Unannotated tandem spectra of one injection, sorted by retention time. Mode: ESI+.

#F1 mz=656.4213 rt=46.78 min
strong (>30%): 499.239 555.302
medium (5-30%): 611.364
weak (<5%): 443.177

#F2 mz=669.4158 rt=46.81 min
strong (>30%): 432.145 611.462 651.522 613.248 624.508 431.128 474.166 564.276
medium (5-30%): 606.509 623.818 522.092 504.201 473.256 545.593 650.615 415.182 605.651 625.190 544.635 563.614 521.227 194.998 484.343 416.034 588.453 497.497 566.946 472.439 571.518 594.529 652.630 311.295 552.626 612.362 535.383 351.233

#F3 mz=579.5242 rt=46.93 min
strong (>30%): 266.195 265.170 239.146 240.144 267.191
medium (5-30%): 322.237 505.513 323.331 248.171 247.214 241.173 321.210 135.079 504.535 151.123 137.064 123.017 222.200 149.016 136.021 163.040 166.126 152.077 249.180 165.094 121.005
weak (<5%): 523.543 561.549 221.188 150.053 138.133 164.013 124.081 125.072

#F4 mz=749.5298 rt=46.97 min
strong (>30%): 184.100 577.588 731.616 578.549
medium (5-30%): 690.649 691.622 364.384 576.659 390.337 704.508 606.642 563.474 365.301 564.631 185.082 623.557 713.691 689.849 435.274 608.662 492.325 733.664 487.506 733.042 629.380 391.438 388.363 367.301 686.494 668.556 508.531 685.569 603.587 489.553 301.301 719.636

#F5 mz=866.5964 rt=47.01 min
strong (>30%): 257.992 681.687 609.605 848.688 765.533
medium (5-30%): 808.564 803.264 785.720 655.222 792.735 830.526 578.574 768.555 324.335 565.346 821.507 568.382 621.580 622.570 361.263 654.594 577.615 627.639 813.504 807.844 787.315 489.203 697.464 806.552 779.620 729.212 802.567 849.762 417.190 633.586 831.529

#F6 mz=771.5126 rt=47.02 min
strong (>30%): 599.509 194.917 577.528
medium (5-30%): 617.576 600.555
weak (<5%): 753.521 515.378

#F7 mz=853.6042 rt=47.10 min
strong (>30%): 609.543
medium (5-30%): 808.591 542.317 324.282 350.302 568.371 361.303 387.401
weak (<5%): 496.419

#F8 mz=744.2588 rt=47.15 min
strong (>30%): 429.126 667.153 445.109
medium (5-30%): 681.211 355.075 371.091 281.058 684.589 651.203 519.200 184.056
weak (<5%): 297.067 726.467

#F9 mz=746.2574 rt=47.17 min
strong (>30%): 575.515 431.075
medium (5-30%): 669.214 429.067 683.260 447.079 430.072 183.980 445.091 355.053 357.058 373.138 371.068 446.145 372.075 728.673 297.092 668.191 356.073 653.232
weak (<5%): 281.038

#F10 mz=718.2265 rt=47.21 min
strong (>30%): 669.146 431.117 683.251 447.139
medium (5-30%): 429.099 430.091 373.130 371.244 445.250 355.139 446.161 357.224 372.240 653.122 356.030 521.216
weak (<5%): 667.592 184.067 281.095 299.157 682.435 700.585 297.174

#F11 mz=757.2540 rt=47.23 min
strong (>30%): 184.013 697.464 698.588
medium (5-30%): 739.724 738.890 185.010 573.694 186.092 701.412
weak (<5%): 693.556 641.750

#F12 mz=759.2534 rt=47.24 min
strong (>30%): 183.991
medium (5-30%): 184.930 504.174 281.042 429.140 282.063 430.166 741.730
weak (<5%): 503.253 699.516 580.123

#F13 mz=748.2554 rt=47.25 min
strong (>30%): 431.115 433.122 685.244 671.195 184.075 432.123 576.664 447.142 373.118 449.144 670.421 430.186 577.640
medium (5-30%): 357.082 448.206 429.106 358.208 684.600 654.912 375.224 446.311 359.023 730.665 374.133 356.143 282.998 299.198 649.504 185.089 364.328 281.060 496.317 390.359 343.071 575.639 729.912

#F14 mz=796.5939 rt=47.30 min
strong (>30%): 579.543 578.609
medium (5-30%): 577.619 625.545
weak (<5%): 580.253

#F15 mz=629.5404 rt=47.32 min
strong (>30%): 342.306 343.305 341.341
medium (5-30%): 270.233 269.211
weak (<5%): 344.238 203.122

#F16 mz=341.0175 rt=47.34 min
strong (>30%): 324.987 285.270
medium (5-30%): 267.232 97.122 323.322 95.104 295.131 111.141 123.096 322.358 281.222 247.314 305.262
weak (<5%): 265.331 137.119 151.124 299.290 249.297 266.334 325.998

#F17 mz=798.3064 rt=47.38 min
strong (>30%): 580.533 603.645 579.628 626.651 578.535
medium (5-30%): 581.528 613.621 627.596 780.622 625.484 183.982 779.629 577.480
weak (<5%): 534.357 553.558 551.516 656.692 657.545

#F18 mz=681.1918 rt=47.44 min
strong (>30%): 237.023
medium (5-30%): 662.478 311.051 663.480 162.968 385.080 459.112 206.982

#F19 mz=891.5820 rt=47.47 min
strong (>30%): 219.117 799.576 873.495 706.574 564.408 874.652 832.923 603.675 831.650 631.679 630.939
medium (5-30%): 725.710 629.698 659.931 793.628 554.526 828.740 578.150 705.726 578.779 731.549 804.639 845.754 782.521 704.575 856.691 829.863 761.685 850.943 596.386 743.564 847.598 859.261 592.544 787.842 814.534

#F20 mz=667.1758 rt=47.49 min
strong (>30%): 622.324
medium (5-30%): 621.412 649.576
weak (<5%): 311.169 604.584 603.668 429.232 648.609

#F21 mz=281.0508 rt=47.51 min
strong (>30%): 281.051
medium (5-30%): 265.020
weak (<5%): 266.999 254.963 248.988

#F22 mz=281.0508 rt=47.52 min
strong (>30%): 263.208 221.065
medium (5-30%): 245.245 207.191 264.137 239.122 223.186 123.049 281.055 238.096
weak (<5%): 193.185 265.133 167.135 111.143 190.134 204.980

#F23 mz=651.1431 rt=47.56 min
strong (>30%): 341.328 594.432 595.418
medium (5-30%): 633.683 367.276 267.304 185.200 429.139 161.099 632.723 225.265 173.156 355.176 183.160 184.178 155.152 169.062 195.110 221.138 181.224 591.424 387.256 159.134 539.441 293.349 199.188 587.588 211.205 201.172 227.100 489.185 251.182 187.116 563.275 593.408 588.721

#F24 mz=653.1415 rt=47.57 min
strong (>30%): 387.178 367.337 341.276
medium (5-30%): 342.287 637.026 331.151 597.487 635.511 283.219 607.640 590.623 589.724 608.846 415.122 311.228 369.200 343.296 325.308 297.258 593.546 281.051 634.829 595.339 237.097 213.206 185.114 147.057 368.238 157.070 183.236 447.178 227.098 203.233 195.063 397.284
weak (<5%): 326.240

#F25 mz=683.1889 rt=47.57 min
strong (>30%): 237.079 163.060 239.076
medium (5-30%): 238.080 149.045 181.071 299.062 558.487 281.051 221.084 225.043 165.057 311.098
weak (<5%): 164.060 301.057 357.067 283.048 118.050

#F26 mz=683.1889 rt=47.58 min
strong (>30%): 237.075 239.052 238.056
medium (5-30%): 163.020 311.183 558.604 461.184 313.133 387.144 312.086 207.020 559.584 385.215 665.579 460.243
weak (<5%): 431.184 164.010 386.074 664.660

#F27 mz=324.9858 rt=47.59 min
strong (>30%): 307.167 306.246
medium (5-30%): 289.249 267.234 279.151 283.198 308.155 265.124 293.176 123.117 137.051 269.112 193.056 209.174 280.164 167.083 177.063 264.256 237.071 143.173 280.984
weak (<5%): 297.189 249.220 268.029 288.240 263.168 179.061 243.225 210.954 195.099 201.098 253.204 196.045 109.143 226.163 139.165

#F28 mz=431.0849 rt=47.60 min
strong (>30%): 343.011
medium (5-30%): 341.988 341.001 320.853
weak (<5%): 318.934 343.936

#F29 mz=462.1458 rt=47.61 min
strong (>30%): 360.028 342.018 359.028
medium (5-30%): 149.045 341.016 430.088 325.986 225.045 324.984 453.238 248.826 456.880 104.062 180.866

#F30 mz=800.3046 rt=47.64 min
strong (>30%): 184.073 100.112
medium (5-30%): 219.173 363.180 307.117 220.177 250.961 185.077
weak (<5%): 512.295 339.001 229.014 264.184 168.187 287.160 381.266 173.861 127.007 218.238 117.147

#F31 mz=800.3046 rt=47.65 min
strong (>30%): 744.570 743.426 581.460 615.741 582.436 184.039 782.706 363.219
medium (5-30%): 688.514 525.381 526.455 604.626 781.925 364.237 605.636 741.509 307.150 740.498 477.414 687.651 659.675 783.736 617.635 673.643 699.519 600.645 631.481 184.978 446.177 698.423 679.406 658.536 719.655 755.625 670.084 763.656

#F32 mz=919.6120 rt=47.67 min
strong (>30%): 624.392
medium (5-30%): 901.753 799.619 219.083 470.312
weak (<5%): 579.469 564.471 362.175 787.329 634.135 659.606 658.938 466.384

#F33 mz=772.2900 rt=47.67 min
strong (>30%): 195.002 184.073
medium (5-30%): 196.006 95.086 197.006
weak (<5%): 185.076 664.689 123.117 129.000 579.529 486.827 506.585 109.102

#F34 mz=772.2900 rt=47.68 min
strong (>30%): 602.561 194.958 600.568 601.568 578.562
medium (5-30%): 755.519 579.568 184.038 196.026 599.655 618.695 603.207 577.597
weak (<5%): 756.506 714.566 564.201 516.406

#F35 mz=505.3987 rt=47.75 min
strong (>30%): 460.257 487.422 283.099 281.089 489.084
medium (5-30%): 488.285 282.051 447.317 459.336 417.126 445.423 469.380 497.043 442.326 433.297 343.000 122.932 463.393 351.325 424.471 416.431 431.218 461.086 187.081 440.936
weak (<5%): 341.230 400.971 402.093 139.094 290.163 222.136 406.261 331.181 450.368 190.145 221.034

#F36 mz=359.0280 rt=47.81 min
strong (>30%): 341.288 314.245 296.114 313.279
medium (5-30%): 317.004 342.207 326.950 245.028 272.184 298.798 295.118 256.294 287.089 321.300 234.239 186.128 172.833 285.234 195.095 297.347 101.101 197.178 227.169 99.090 315.295 323.305 188.925
weak (<5%): 145.040 277.200 249.169 270.038 247.119 131.079 275.289 123.086 329.920

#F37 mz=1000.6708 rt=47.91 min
strong (>30%): 982.703 964.650
medium (5-30%): 937.313 756.710 473.350 852.738 524.267 800.554 841.719 552.526 642.747 467.380 940.901 965.517 636.781 651.798 298.202 662.398 720.835 802.612 932.680 456.349 765.159 599.634 638.810 425.885 957.707 924.215 644.431 409.425 469.319 913.281 356.238 716.350 670.627 555.343

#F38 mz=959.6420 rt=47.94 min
strong (>30%): 654.650 653.698 941.682
medium (5-30%): 942.678 927.607 652.454 699.847 287.074 899.708 923.797 913.932 914.905 675.442 655.484 697.433 615.592 843.473 771.772 577.829 677.412 845.227 871.398 763.485 689.515 897.907 898.613 842.719 245.292 363.191 700.478 337.376 789.570 589.501 425.300 848.315 883.313

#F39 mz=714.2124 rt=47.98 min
strong (>30%): 371.085 355.070 655.499
medium (5-30%): 696.517 507.104 669.395 531.536
weak (<5%): 695.686 373.145 267.006 519.212 608.601 505.148 609.286 579.341

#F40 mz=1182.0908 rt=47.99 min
strong (>30%): 1165.052 701.119 601.045
medium (5-30%): 573.112 673.195 1163.920

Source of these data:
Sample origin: Mus musculus
Acquired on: LTQ Orbitrap Velos Pro
Study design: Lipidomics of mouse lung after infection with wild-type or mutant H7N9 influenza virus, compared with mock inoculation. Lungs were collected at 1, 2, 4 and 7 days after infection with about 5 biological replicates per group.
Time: 7 days
Material: lung
Treatment: mock inoculation (PBS)
Method: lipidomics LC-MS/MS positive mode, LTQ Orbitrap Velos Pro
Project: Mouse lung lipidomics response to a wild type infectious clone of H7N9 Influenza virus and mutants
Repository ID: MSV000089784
